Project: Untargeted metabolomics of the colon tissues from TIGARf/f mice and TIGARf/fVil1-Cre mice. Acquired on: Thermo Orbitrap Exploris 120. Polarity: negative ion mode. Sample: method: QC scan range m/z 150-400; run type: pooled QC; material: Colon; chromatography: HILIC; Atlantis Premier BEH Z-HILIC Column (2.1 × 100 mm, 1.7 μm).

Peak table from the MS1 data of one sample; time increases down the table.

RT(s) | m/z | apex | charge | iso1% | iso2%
223 | 254.8846 | 4.0e3 | - | - | -
223 | 229.0724 | 3.3e3 | - | - | -
224 | 176.0717 | 4.3e3 | - | - | -
224 | 314.1244 | 3.5e3 | - | - | -
224 | 249.1497 | 2.3e4 | 1 | 16 | -
224 | 187.1089 | 2.0e4 | - | - | -
224 | 299.0440 | 1.1e4 | - | - | -
224 | 163.0613 | 1.1e4 | - | - | -
224 | 162.0561 | 1.0e4 | - | - | -
224 | 171.0200 | 8.7e3 | - | - | -
224 | 162.0772 | 8.4e3 | - | - | -
224 | 217.1193 | 7.8e3 | - | - | -
224 | 353.2100 | 7.7e3 | - | - | -
224 | 166.0143 | 6.9e3 | - | - | -
224 | 164.0352 | 5.8e3 | - | - | -
224 | 166.0622 | 5.8e3 | - | - | -
224 | 309.9969 | 5.2e3 | - | - | -
224 | 159.0663 | 4.7e3 | - | - | -
224 | 174.9685 | 4.5e3 | - | - | -
224 | 153.0306 | 4.4e3 | - | - | -
224 | 196.9838 | 4.2e3 | - | - | -
224 | 226.1449 | 4.0e3 | - | - | -
224 | 168.0667 | 3.7e3 | - | - | -
224 | 195.0775 | 3.5e3 | - | - | -
224 | 151.0401 | 3.3e3 | - | - | -
224 | 197.0819 | 3.3e3 | - | - | -
224 | 176.0354 | 3.3e3 | - | - | -
224 | 167.0714 | 3.2e3 | - | - | -
224 | 316.1403 | 3.2e3 | - | - | -
224 | 168.0415 | 3.2e3 | - | - | -
225 | 195.1390 | 2.4e4 | - | - | -
225 | 336.9711 | 2.4e4 | - | - | -
225 | 294.9031 | 2.3e4 | - | - | -
225 | 222.9533 | 2.1e4 | - | - | -
225 | 352.9443 | 2.1e4 | - | - | -
225 | 392.8794 | 1.9e4 | - | - | -
225 | 265.0750 | 1.8e4 | - | - | -
225 | 180.0666 | 1.7e4 | - | - | -
225 | 369.9144 | 1.6e4 | - | - | -
225 | 326.1107 | 1.5e4 | - | - | -
225 | 280.9976 | 1.5e4 | - | - | -
225 | 226.1812 | 1.5e4 | - | - | -
225 | 218.9582 | 1.5e4 | - | - | -
225 | 205.0719 | 1.3e4 | - | - | -
225 | 270.1347 | 1.3e4 | - | - | -
225 | 351.1211 | 1.2e4 | - | - | -
225 | 335.1475 | 1.1e4 | - | - | -
225 | 392.9368 | 1.1e4 | - | - | -
225 | 171.0272 | 1.1e4 | - | - | -
225 | 210.1576 | 1.1e4 | - | - | -
225 | 213.0774 | 1.1e4 | - | - | -
225 | 269.1395 | 9.8e3 | - | - | -
225 | 354.0957 | 9.1e3 | - | - | -
225 | 395.2434 | 8.9e3 | - | - | -
225 | 294.0654 | 8.3e3 | - | - | -
225 | 375.1783 | 8.0e3 | - | - | -
225 | 254.1481 | 8.0e3 | - | - | -
225 | 256.1555 | 7.8e3 | - | - | -
225 | 194.9886 | 7.7e3 | - | - | -
225 | 256.1918 | 7.7e3 | - | - | -
225 | 186.1136 | 7.5e3 | - | - | -
225 | 273.1345 | 7.2e3 | - | - | -
225 | 391.1525 | 6.8e3 | - | - | -
225 | 280.1555 | 6.7e3 | - | - | -
225 | 279.0544 | 6.3e3 | - | - | -
225 | 166.0507 | 6.3e3 | - | - | -
225 | 254.1397 | 6.0e3 | - | - | -
225 | 357.9020 | 5.9e3 | - | - | -
225 | 170.9968 | 5.8e3 | - | - | -
225 | 326.8966 | 5.5e3 | - | - | -
225 | 189.9758 | 5.4e3 | - | - | -
225 | 352.2121 | 5.3e3 | - | - | -
225 | 197.0126 | 5.2e3 | - | - | -
225 | 394.8777 | 5.2e3 | - | - | -
225 | 161.9635 | 5.0e3 | - | - | -
225 | 354.9420 | 4.9e3 | - | - | -
225 | 200.1292 | 4.9e3 | - | - | -
225 | 328.9124 | 4.9e3 | - | - | -
225 | 243.1795 | 4.8e3 | - | - | -
225 | 172.0979 | 4.8e3 | - | - | -
225 | 179.9832 | 4.8e3 | - | - | -
225 | 154.0510 | 4.7e3 | - | - | -
225 | 224.0285 | 4.6e3 | - | - | -
225 | 292.1919 | 4.6e3 | - | - | -
225 | 220.1469 | 4.5e3 | - | - | -
225 | 215.0230 | 4.1e3 | - | - | -
225 | 350.1390 | 4.1e3 | - | - | -
225 | 156.0667 | 4.1e3 | - | - | -
225 | 168.1030 | 4.0e3 | - | - | -
225 | 319.0077 | 4.0e3 | - | - | -
225 | 255.1714 | 3.9e3 | - | - | -
225 | 151.0513 | 3.8e3 | - | - | -
225 | 152.9864 | 3.8e3 | - | - | -
225 | 208.1456 | 3.6e3 | - | - | -
225 | 337.2052 | 3.5e3 | - | - | -
225 | 211.0975 | 3.4e3 | - | - | -
225 | 257.9422 | 3.3e3 | - | - | -
225 | 165.0557 | 3.2e3 | - | - | -
225 | 177.0921 | 3.1e3 | - | - | -
226 | 320.9969 | 1.9e4 | - | - | -
